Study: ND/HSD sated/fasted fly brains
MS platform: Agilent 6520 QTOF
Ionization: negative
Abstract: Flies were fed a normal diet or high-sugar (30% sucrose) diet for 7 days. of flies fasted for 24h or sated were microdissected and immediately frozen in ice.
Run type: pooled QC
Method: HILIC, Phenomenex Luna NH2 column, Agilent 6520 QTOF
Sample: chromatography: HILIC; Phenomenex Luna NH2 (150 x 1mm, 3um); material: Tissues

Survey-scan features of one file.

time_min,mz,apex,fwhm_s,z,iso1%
26.36,318.889,8.4e2,48,-,-
26.36,403.075,7.8e2,23,-,-
26.36,516.023,7.3e2,22,-,-
26.38,252.925,2.1e3,32,-,-
26.38,565.951,2.0e3,18,1,17
26.38,468.849,7.4e2,29,-,-
26.38,581.929,6.6e2,16,-,-
26.39,291.084,2.1e3,17,-,-
26.39,408.875,1.2e3,19,-,-
26.41,527.971,2.0e3,19,-,-
26.41,291.088,2.0e3,19,-,-
26.41,968.002,9.0e2,75,-,-
26.43,390.868,2.3e3,64,-,-
26.43,338.897,2.1e3,62,-,-
26.43,547.945,2.1e3,17,-,-
26.43,403.071,9.2e2,14,-,-
26.43,504.001,6.9e2,7,-,-
26.44,656.793,1.0e3,123,-,-
26.44,577.824,8.7e2,9,-,-
26.44,638.784,8.1e2,40,1,46
26.46,448.004,1.0e3,16,-,-
26.46,416.871,8.8e2,64,-,-
26.46,392.862,7.7e2,19,-,-
26.46,254.912,7.0e2,7,-,-
26.48,372.973,9.8e2,20,-,-
26.48,458.828,7.7e2,48,-,-
26.49,314.894,1.1e3,16,-,-
26.49,440.874,1.0e3,28,-,-
26.51,313.897,1.1e3,17,-,-
26.51,285.049,9.8e2,33,-,-
26.51,457.833,9.5e2,53,-,-
26.51,276.881,7.0e2,29,-,-
26.53,272.885,1.1e3,16,-,-
26.53,413.825,9.3e2,15,-,-
26.54,253.021,9.0e2,24,-,-
26.54,312.975,8.7e2,12,-,-
26.54,350.851,8.3e2,15,-,-
26.54,458.831,7.5e2,29,-,-
26.56,129.059,1.0e3,12,-,-
26.58,272.882,1.2e3,31,-,-
26.58,553.816,7.0e2,26,-,-
26.58,354.975,6.8e2,16,-,-
26.63,656.795,7.5e2,29,-,-
26.63,486.860,6.9e2,10,-,-
26.64,374.858,8.1e2,31,-,-
26.66,372.967,8.7e2,25,-,-
26.66,114.927,7.9e2,40,-,-
26.66,313.900,7.3e2,9,-,-
26.66,579.819,7.0e2,29,-,-
26.68,197.040,1.8e3,35,-,-
26.68,457.837,1.1e3,23,-,-
26.68,176.938,1.1e3,47,-,-
26.68,212.913,9.4e2,20,-,-
26.68,338.987,9.2e2,42,-,-
26.68,656.786,8.1e2,9,-,-
26.68,306.076,7.3e2,15,-,-
26.68,595.779,6.7e2,19,-,-
26.69,214.915,1.9e3,75,-,-
26.69,116.964,1.2e3,18,-,-
26.69,399.858,7.4e2,8,-,-
26.71,194.936,1.8e3,57,-,-
26.71,311.904,1.6e3,49,-,-
26.71,270.934,7.9e2,19,-,-
26.71,486.853,7.2e2,13,-,-
26.73,413.874,7.5e2,15,-,-
26.74,166.024,2.1e3,62,-,-
26.74,371.869,1.6e3,96,-,-
26.74,354.856,1.3e3,60,-,-
26.74,257.926,1.2e3,33,-,-
26.74,314.896,1.1e3,16,-,-
26.74,208.070,8.3e2,43,-,-
26.74,477.837,7.5e2,6,-,-
26.74,366.895,7.2e2,10,-,-
26.76,270.883,2.2e3,52,-,-
26.76,350.851,7.8e2,10,-,-
26.76,500.842,6.9e2,19,-,-
26.78,431.835,1.2e3,45,-,-
26.78,543.955,8.7e2,9,-,-
26.79,415.877,7.6e2,19,-,-
26.83,353.862,1.4e3,11,-,-
26.84,264.954,9.6e2,37,-,-
26.86,77.042,1.5e3,32,-,-
26.86,413.829,9.5e2,24,-,-
26.89,353.857,1.2e3,7,-,-
26.89,350.856,7.2e2,4,-,-
26.91,492.803,7.6e2,16,-,-
26.91,413.878,6.6e2,12,-,-
26.96,248.973,1.1e3,15,-,-
26.98,426.024,2.0e3,21,-,-
26.98,257.926,8.1e2,13,-,-
27.01,372.868,1.7e3,20,-,-
27.01,196.904,9.7e2,7,-,-
27.04,338.901,1.8e3,10,-,-
27.04,543.948,7.6e2,27,-,-
27.08,122.035,1.9e3,34,-,-
27.08,432.837,9.9e2,8,-,-
27.08,195.038,6.6e2,7,-,-
27.09,353.862,1.1e3,16,-,-
27.09,272.885,1.1e3,11,-,-
27.13,157.088,1.9e3,11,-,-
27.13,285.053,1.0e3,7,-,-
27.13,174.062,7.3e2,10,-,-
27.14,174.058,8.7e2,20,-,-
27.14,315.258,6.7e2,14,-,-
27.16,312.985,1.1e3,25,-,-
27.18,353.857,1.1e3,77,-,-
27.19,116.964,1.1e3,19,-,-
27.19,114.928,7.8e2,35,-,-
27.21,235.183,1.4e3,14,-,-
27.21,226.010,1.0e3,7,-,-
27.21,207.001,7.1e2,7,-,-
27.24,311.902,1.9e3,54,-,-
27.24,289.911,6.6e2,10,-,-
27.26,285.048,1.2e3,49,-,-
27.26,285.097,1.1e3,12,-,-
27.26,176.935,6.6e2,15,-,-
27.28,459.190,1.6e3,29,-,-
27.28,487.222,1.1e3,36,-,-
27.28,138.937,8.8e2,23,-,-
27.28,212.914,7.9e2,34,-,-
27.29,285.100,1.1e3,41,-,-
27.29,330.989,9.0e2,28,-,-
27.29,444.971,7.4e2,14,-,-
27.31,477.289,1.1e3,8,-,-
27.31,366.888,1.0e3,28,-,-
27.33,479.296,1.2e3,15,-,-
27.34,137.938,1.0e3,36,-,-
27.34,272.882,8.9e2,18,-,-
27.36,195.037,6.6e2,25,-,-
27.38,281.250,2.3e3,24,1,28
27.38,914.392,1.5e3,10,3,122
27.38,387.050,7.2e2,20,-,-
27.38,312.986,7.1e2,12,-,-
27.38,353.203,7.0e2,7,-,-
27.39,923.733,2.3e3,10,3,140
27.39,487.219,1.1e3,7,-,-
27.39,461.306,8.7e2,20,1,47
27.39,380.975,7.8e2,9,-,-
27.39,915.727,6.9e2,10,-,-
27.41,173.079,1.0e3,16,-,-
27.41,330.906,8.7e2,21,-,-
27.41,199.172,8.2e2,12,-,-
27.41,531.288,8.1e2,14,-,-
27.41,571.310,6.7e2,12,-,-
27.43,386.053,1.6e3,21,-,-
27.43,468.241,1.1e3,20,-,-
27.43,505.320,8.3e2,13,-,-
27.43,669.441,6.8e2,13,-,-
27.44,247.041,1.1e3,11,-,-
27.44,693.447,7.1e2,9,-,-
27.44,773.443,6.8e2,10,-,-
27.46,265.149,1.6e3,11,-,-
27.46,193.052,8.4e2,33,-,-
27.48,507.332,2.2e3,23,-,-
27.48,253.217,1.1e3,8,-,-
27.48,937.487,8.0e2,20,1,51
27.48,535.811,7.8e2,6,-,-
27.48,784.509,7.1e2,16,-,-
27.48,782.490,7.0e2,19,-,-
27.49,695.465,2.2e3,10,1,46
27.49,241.219,1.3e3,10,-,-
27.49,227.202,9.9e2,15,-,-
27.49,983.999,9.0e2,3,-,-
27.49,413.826,7.6e2,21,-,-
27.49,406.146,7.0e2,30,-,-
27.51,293.179,2.2e3,10,-,-
27.51,671.466,1.4e3,8,1,39
27.51,311.169,1.3e3,12,-,-
27.51,459.187,1.3e3,45,-,-
27.51,645.455,7.3e2,11,-,-
27.51,786.527,6.8e2,20,-,-
27.53,473.846,1.3e3,59,-,-
27.54,470.253,1.1e3,10,-,-
27.54,321.212,8.8e2,9,-,-
27.54,339.199,6.7e2,18,-,-
27.56,673.481,9.8e2,14,1,37
27.56,913.487,7.5e2,18,1,50
27.56,644.504,6.9e2,9,-,-
27.58,699.495,1.6e3,7,1,34
27.58,550.766,8.4e2,24,-,-
27.58,265.154,8.0e2,6,-,-
27.59,475.297,1.1e3,12,1,40
27.59,531.295,8.9e2,24,-,-
27.61,939.502,2.2e3,18,1,50
27.61,227.109,1.4e3,12,-,-
27.61,691.979,8.6e2,9,-,-
27.61,740.519,6.8e2,13,-,-
27.64,365.887,7.5e2,33,-,-
27.64,533.813,7.2e2,5,-,-
27.66,213.012,1.3e3,11,-,-
27.66,487.219,9.9e2,31,1,41
27.66,284.268,8.6e2,12,-,-
27.66,571.313,8.3e2,48,-,-
27.66,432.832,6.8e2,27,-,-
27.66,225.513,6.6e2,5,-,-
27.68,214.914,1.8e3,40,-,-
27.68,176.046,1.8e3,29,-,-
27.68,116.963,1.1e3,61,-,-
27.68,171.136,1.0e3,53,-,-
27.68,479.316,9.3e2,8,-,-
